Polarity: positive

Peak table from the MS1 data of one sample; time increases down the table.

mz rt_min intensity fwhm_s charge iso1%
670.583 15.31 5.3e1 5 - -
256.915 15.31 4.3e1 16 - -
537.156 15.31 3.9e1 5 - -
393.308 15.31 3.9e1 6 - -
556.449 15.31 1.1e2 15 - -
144.985 15.31 8.9e1 5 - -
568.189 15.31 7.9e1 9 - -
101.009 15.31 4.7e1 32 - -
415.292 15.31 4.4e1 6 - -
511.390 15.31 4.3e1 12 - -
493.442 15.32 1.0e2 10 - -
552.536 15.32 9.3e1 12 - -
467.423 15.32 8.9e1 17 - -
498.493 15.32 7.8e1 19 - -
439.383 15.32 7.0e1 12 - -
397.344 15.32 5.7e1 6 - -
474.387 15.32 4.8e1 7 - -
678.663 15.32 4.8e1 4 - -
427.383 15.32 4.7e1 10 - -
549.504 15.33 9.5e1 9 - -
478.426 15.33 9.2e1 15 - -
487.387 15.33 8.3e1 4 - -
608.601 15.33 8.0e1 22 - -
435.360 15.33 7.9e1 27 - -
585.483 15.33 7.0e1 7 - -
544.466 15.33 6.8e1 4 - -
379.299 15.33 6.6e1 6 - -
366.317 15.33 6.5e1 11 - -
593.274 15.33 6.1e1 3 - -
394.341 15.33 4.2e1 7 - -
658.507 15.34 1.1e2 46 - -
115.965 15.34 8.4e1 37 - -
525.499 15.34 6.8e1 13 - -
612.538 15.34 6.1e1 4 - -
520.474 15.35 1.2e2 6 - -
506.461 15.35 1.2e2 10 - -
489.393 15.35 1.0e2 7 - -
476.408 15.35 9.2e1 14 - -
512.409 15.35 8.5e1 19 - -
372.097 15.35 8.2e1 9 - -
554.456 15.35 7.3e1 11 - -
499.396 15.35 7.0e1 7 - -
610.617 15.35 6.7e1 17 - -
270.278 15.35 6.5e1 25 - -
539.525 15.35 6.5e1 3 - -
790.593 15.35 5.5e1 6 - -
291.255 15.35 4.7e1 4 - -
419.339 15.36 1.1e2 49 - -
543.444 15.36 7.8e1 20 - -
145.957 15.36 7.4e1 13 - -
443.327 15.36 6.3e1 8 - -
497.481 15.36 6.1e1 4 - -
519.139 15.36 5.3e1 8 - -
373.095 15.36 4.7e1 6 - -
712.621 15.36 4.0e1 3 - -
638.657 15.36 4.0e1 4 - -
114.015 15.36 3.8e1 41 - -
521.477 15.36 1.0e2 17 - -
584.487 15.36 9.8e1 6 - -
560.505 15.36 9.7e1 10 - -
556.440 15.36 9.6e1 5 - -
523.483 15.36 9.4e1 4 - -
401.279 15.36 8.3e1 5 - -
453.401 15.36 8.2e1 15 - -
618.583 15.36 7.4e1 15 - -
648.626 15.36 6.4e1 7 - -
488.403 15.36 6.3e1 12 - -
142.991 15.36 5.9e1 16 - -
555.176 15.36 5.7e1 8 - -
593.582 15.36 5.3e1 4 - -
672.507 15.36 5.2e1 11 - -
652.656 15.36 4.1e1 4 - -
496.471 15.37 1.4e2 9 - -
536.502 15.37 1.2e2 4 - -
521.467 15.37 1.0e2 5 - -
530.453 15.37 9.7e1 3 - -
554.173 15.37 9.6e1 9 - -
479.419 15.37 8.6e1 3 - -
545.462 15.37 7.9e1 5 - -
646.619 15.37 6.3e1 8 - -
471.355 15.37 4.7e1 8 - -
678.676 15.37 4.6e1 5 - -
256.912 15.37 4.2e1 8 - -
569.190 15.37 4.1e1 8 - -
572.451 15.38 1.3e2 3 - -
186.980 15.38 1.3e2 24 - -
445.330 15.38 1.1e2 14 - -
438.377 15.38 1.1e2 7 - -
466.423 15.38 1.1e2 7 - -
628.514 15.38 8.8e1 4 - -
746.566 15.38 7.1e1 10 - -
436.370 15.38 7.1e1 15 - -
618.591 15.38 6.8e1 6 - -
380.328 15.38 6.2e1 12 - -
373.101 15.38 4.4e1 3 - -
456.451 15.38 4.3e1 6 - -
535.491 15.39 8.9e1 9 - -
490.420 15.39 8.5e1 8 - -
498.397 15.39 8.0e1 2 - -
596.598 15.39 7.3e1 8 - -
629.513 15.39 7.0e1 7 - -
698.604 15.39 5.1e1 9 - -
431.325 15.39 4.9e1 4 - -
426.389 15.39 4.3e1 3 - -
595.592 15.39 4.2e1 7 - -
567.449 15.39 4.1e1 6 - -
484.382 15.40 1.5e2 16 - -
614.495 15.40 1.5e2 4 - -
497.473 15.40 8.3e1 8 - -
557.459 15.40 7.9e1 6 - -
545.476 15.40 7.4e1 5 - -
543.451 15.40 6.3e1 3 - -
165.990 15.40 6.2e1 32 - -
589.529 15.40 5.4e1 4 - -
291.250 15.40 5.2e1 12 - -
444.347 15.40 4.2e1 12 - -
510.487 15.41 1.4e2 11 - -
463.391 15.41 9.3e1 13 - -
504.442 15.41 9.2e1 14 - -
467.419 15.41 8.4e1 6 - -
422.363 15.41 7.9e1 20 - -
659.515 15.41 7.0e1 12 - -
593.274 15.41 6.7e1 3 - -
245.878 15.41 5.5e1 9 - -
676.654 15.41 5.4e1 9 - -
101.508 15.41 5.2e1 34 - -
415.300 15.41 4.7e1 6 - -
526.429 15.42 1.5e2 6 - -
466.410 15.42 1.2e2 6 - -
580.566 15.42 9.6e1 6 - -
533.475 15.42 9.2e1 10 - -
100.011 15.42 8.8e1 38 - -
459.351 15.42 8.5e1 12 - -
481.439 15.42 8.4e1 9 - -
435.365 15.42 8.3e1 5 - -
453.407 15.42 8.3e1 4 - -
396.336 15.42 7.1e1 3 - -
450.385 15.42 6.7e1 4 - -
149.954 15.42 6.4e1 7 - -
597.496 15.42 6.0e1 9 - -
363.276 15.42 5.7e1 11 - -
494.802 15.42 5.4e1 11 - -
664.664 15.42 5.2e1 7 - -
420.343 15.42 5.1e1 3 - -
564.536 15.42 1.1e2 18 - -
512.404 15.42 8.9e1 7 - -
503.420 15.42 8.8e1 21 - -
443.334 15.42 7.5e1 14 - -
453.778 15.42 5.8e1 19 - -
436.366 15.42 5.7e1 3 - -
567.552 15.42 5.1e1 6 - -
658.518 15.43 1.4e2 6 - -
494.456 15.43 1.3e2 4 - -
531.453 15.43 1.1e2 14 - -
517.437 15.43 9.6e1 15 - -
495.458 15.43 9.6e1 20 - -
519.453 15.43 9.3e1 10 - -
620.601 15.43 9.0e1 9 - -
544.477 15.43 8.2e1 6 - -
540.441 15.43 7.8e1 17 - -
716.535 15.43 7.4e1 4 - -
513.417 15.43 6.8e1 5 - -
555.455 15.43 6.6e1 6 - -
674.642 15.43 5.7e1 6 - -
581.588 15.43 4.3e1 5 - -
530.457 15.44 1.0e2 16 - -
421.344 15.44 9.4e1 10 - -
501.402 15.44 9.3e1 16 - -
487.384 15.44 9.1e1 6 - -
574.515 15.44 9.1e1 10 - -
459.349 15.44 8.2e1 5 - -
470.463 15.44 7.8e1 7 - -
499.400 15.44 6.7e1 4 - -
486.387 15.44 4.2e1 5 - -
572.461 15.45 1.4e2 3 - -
542.433 15.45 9.4e1 8 - -
455.405 15.45 6.5e1 4 - -
540.543 15.45 6.4e1 11 - -
439.393 15.45 6.2e1 5 - -
434.362 15.45 4.6e1 4 - -
688.653 15.45 4.5e1 9 - -
509.471 15.46 1.2e2 18 - -
467.415 15.46 1.1e2 6 - -
598.503 15.46 8.1e1 5 - -
599.503 15.46 7.7e1 4 - -
502.421 15.46 7.0e1 26 - -
407.331 15.46 5.7e1 19 - -
660.507 15.46 5.1e1 3 - -
609.606 15.46 4.7e1 7 - -
339.269 15.46 4.3e1 11 - -
442.427 15.46 4.1e1 6 - -
513.515 15.46 4.0e1 3 - -
475.405 15.47 1.6e2 6 - -
524.504 15.47 1.4e2 17 - -
506.464 15.47 1.2e2 7 - -
530.447 15.47 8.7e1 6 - -
544.471 15.47 8.4e1 12 - -
563.528 15.47 7.8e1 5 - -
425.360 15.47 6.5e1 4 - -
427.384 15.47 6.1e1 3 - -
595.583 15.47 5.6e1 4 - -
448.371 15.47 5.5e1 10 - -
377.306 15.47 5.2e1 6 - -
583.476 15.47 4.7e1 8 - -
661.626 15.47 4.1e1 8 - -
141.983 15.47 1.5e2 53 - -
477.407 15.47 1.1e2 11 - -
479.426 15.47 1.0e2 7 - -
453.404 15.47 9.9e1 11 - -
485.379 15.47 9.1e1 8 - -
514.414 15.47 5.2e1 5 - -
553.445 15.47 5.2e1 7 - -
703.525 15.47 5.1e1 6 - -
394.335 15.47 4.8e1 6 - -
286.903 15.47 3.9e1 10 - -
564.540 15.48 1.2e2 6 - -
535.484 15.48 1.0e2 6 - -
433.346 15.48 9.6e1 22 - -
505.442 15.48 9.3e1 6 - -
584.489 15.48 8.8e1 3 - -
618.580 15.48 8.5e1 4 - -
525.510 15.48 7.7e1 5 - -
165.990 15.48 5.8e1 17 - -
494.811 15.48 5.3e1 7 - -
672.618 15.48 4.9e1 7 - -
429.311 15.48 4.8e1 8 - -
456.452 15.48 4.8e1 6 - -
520.477 15.49 1.4e2 14 - -
603.537 15.49 7.4e1 10 - -
612.533 15.49 5.8e1 5 - -
545.461 15.50 9.5e1 9 - -
401.286 15.50 8.9e1 20 1 35
596.608 15.50 8.5e1 13 1 36
575.512 15.50 8.1e1 3 - -
648.633 15.50 7.3e1 5 - -
457.345 15.50 6.9e1 18 - -
904.692 15.50 5.2e1 10 - -
716.536 15.50 4.6e1 5 - -
103.956 15.50 3.7e1 20 - -
546.489 15.51 1.2e2 23 - -
492.446 15.51 1.1e2 52 - -
523.489 15.51 1.0e2 11 - -
616.470 15.51 8.0e1 5 - -
513.406 15.51 7.9e1 10 - -
408.356 15.51 6.4e1 18 - -
511.397 15.51 6.2e1 3 - -
317.280 15.51 4.6e1 11 - -
302.896 15.51 4.0e1 7 - -
334.308 15.52 1.3e2 15 - -
526.424 15.52 1.3e2 4 - -
478.425 15.52 8.6e1 12 - -
451.393 15.52 8.2e1 3 - -
470.459 15.52 7.1e1 15 - -
460.361 15.52 4.9e1 6 - -
790.580 15.52 4.5e1 9 - -
420.345 15.52 4.3e1 8 - -
532.470 15.53 1.1e2 15 - -
335.280 15.53 1.1e2 17 - -
495.458 15.53 1.1e2 8 - -
594.586 15.53 1.0e2 4 - -
421.348 15.53 9.7e1 9 - -
602.552 15.53 9.3e1 3 - -
459.358 15.53 8.9e1 8 - -
636.638 15.53 8.5e1 8 - -
547.495 15.53 7.8e1 9 - -
484.480 15.53 7.4e1 10 - -
145.956 15.53 6.2e1 13 - -
662.655 15.53 5.1e1 5 - -
434.352 15.53 5.0e1 6 - -
142.991 15.53 5.0e1 8 - -
678.254 15.53 4.2e1 15 - -
291.255 15.53 3.8e1 4 - -
468.411 15.53 1.6e2 3 - -
465.404 15.53 1.1e2 24 - -
630.581 15.53 8.6e1 7 - -
543.450 15.53 8.3e1 4 - -
585.490 15.53 7.4e1 3 - -
271.272 15.53 7.2e1 10 - -
541.442 15.53 7.0e1 8 - -
349.266 15.53 5.6e1 4 - -
431.332 15.53 5.4e1 10 - -
674.654 15.53 5.1e1 7 - -
613.537 15.53 4.8e1 6 - -
512.510 15.54 8.6e1 21 - -
558.486 15.54 8.4e1 14 - -
633.604 15.54 5.5e1 6 - -
539.412 15.54 5.1e1 5 - -
363.278 15.54 5.1e1 5 - -
412.365 15.54 4.6e1 4 - -
527.535 15.54 3.8e1 6 - -
499.499 15.54 3.7e1 7 - -
566.553 15.55 1.1e2 28 - -
366.313 15.55 8.3e1 11 - -
439.384 15.55 7.9e1 10 - -
577.535 15.55 7.5e1 5 - -
589.535 15.55 6.9e1 10 - -
644.609 15.55 5.1e1 4 - -
510.484 15.56 1.6e2 8 - -
560.512 15.56 1.1e2 9 - -
597.486 15.56 6.3e1 4 - -
282.272 15.56 5.4e1 10 - -
647.608 15.56 3.8e1 3 - -
514.520 15.56 3.7e1 4 - -
604.565 15.57 1.0e2 9 - -
485.386 15.57 9.5e1 3 - -
579.553 15.57 8.9e1 11 - -
599.514 15.57 7.9e1 7 - -
555.458 15.57 7.7e1 4 - -
357.259 15.57 7.6e1 26 - -
559.473 15.58 8.8e1 6 - -
462.388 15.58 7.9e1 20 - -
624.632 15.58 7.8e1 14 - -
464.407 15.58 7.8e1 17 - -
380.330 15.58 6.0e1 8 - -
519.458 15.58 1.0e2 8 - -
557.463 15.58 9.6e1 13 - -
497.470 15.58 8.7e1 5 - -
516.432 15.58 8.3e1 7 - -
616.465 15.58 8.0e1 8 - -
488.403 15.58 6.0e1 5 - -
486.386 15.58 5.2e1 8 - -
663.473 15.58 5.0e1 7 - -
584.605 15.58 4.5e1 13 - -
336.296 15.58 3.9e1 6 - -
503.417 15.59 1.2e2 12 - -
435.360 15.59 1.2e2 19 - -
542.431 15.59 1.1e2 5 - -
476.401 15.59 9.3e1 7 - -
469.439 15.59 7.9e1 6 - -
284.910 15.59 7.7e1 5 - -
660.627 15.59 7.0e1 4 - -
448.360 15.59 5.7e1 5 - -
596.491 15.59 5.5e1 8 - -
595.484 15.59 5.1e1 6 - -
365.285 15.59 5.0e1 10 - -
273.168 15.59 4.9e1 7 - -
716.546 15.59 4.8e1 6 - -
744.565 15.59 4.5e1 7 - -
489.403 15.60 1.2e2 11 - -
556.454 15.60 1.1e2 4 - -
648.624 15.60 8.9e1 4 - -
396.330 15.60 8.8e1 11 - -
621.599 15.60 5.6e1 4 - -
460.358 15.60 5.4e1 7 - -
747.554 15.60 4.8e1 6 - -
586.499 15.61 1.2e2 5 - -
480.440 15.61 1.2e2 25 - -
449.372 15.61 1.1e2 14 - -
424.361 15.61 1.1e2 24 - -
531.448 15.61 1.1e2 6 - -
615.500 15.61 1.0e2 9 - -
483.457 15.61 8.1e1 7 - -
391.286 15.61 6.2e1 8 - -
664.666 15.61 6.0e1 5 - -
676.649 15.61 5.5e1 5 - -
434.357 15.61 5.3e1 12 - -
595.597 15.61 5.2e1 10 - -
583.601 15.61 3.7e1 9 - -
437.372 15.62 9.4e1 25 - -
543.443 15.62 8.7e1 5 - -
357.260 15.62 7.9e1 3 - -
484.480 15.62 7.7e1 9 - -
425.368 15.62 7.4e1 9 - -
641.535 15.62 6.5e1 12 - -
638.641 15.62 6.1e1 10 - -
676.664 15.62 5.0e1 4 - -
509.377 15.62 5.0e1 5 - -
651.647 15.62 3.9e1 5 - -
546.492 15.63 1.2e2 7 - -
438.376 15.63 1.1e2 9 - -
453.398 15.63 1.0e2 6 - -
512.502 15.63 9.7e1 6 - -
596.597 15.63 8.2e1 7 - -
371.272 15.63 5.0e1 3 - -
660.492 15.63 4.7e1 6 - -
564.540 15.64 1.3e2 4 - -
512.406 15.64 1.0e2 10 - -
513.412 15.64 8.2e1 3 - -
436.364 15.64 7.9e1 7 - -
408.349 15.64 7.5e1 11 - -
380.318 15.64 5.9e1 3 - -
567.563 15.64 5.7e1 4 - -
657.549 15.64 5.4e1 7 - -
429.321 15.64 4.8e1 3 - -
394.338 15.64 4.6e1 4 - -
533.467 15.64 1.2e2 13 - -
602.552 15.64 1.1e2 7 - -
608.591 15.64 1.0e2 4 - -
554.450 15.64 8.4e1 3 - -
632.597 15.64 8.2e1 13 - -
425.375 15.64 7.5e1 4 - -
609.606 15.64 6.8e1 8 - -
685.587 15.64 5.8e1 6 - -
497.377 15.64 5.1e1 7 - -
142.989 15.64 5.1e1 8 - -
349.282 15.64 4.8e1 8 - -
417.313 15.64 3.7e1 5 - -
529.433 15.65 1.5e2 16 - -
477.407 15.65 1.2e2 12 - -
498.493 15.65 1.2e2 5 - -
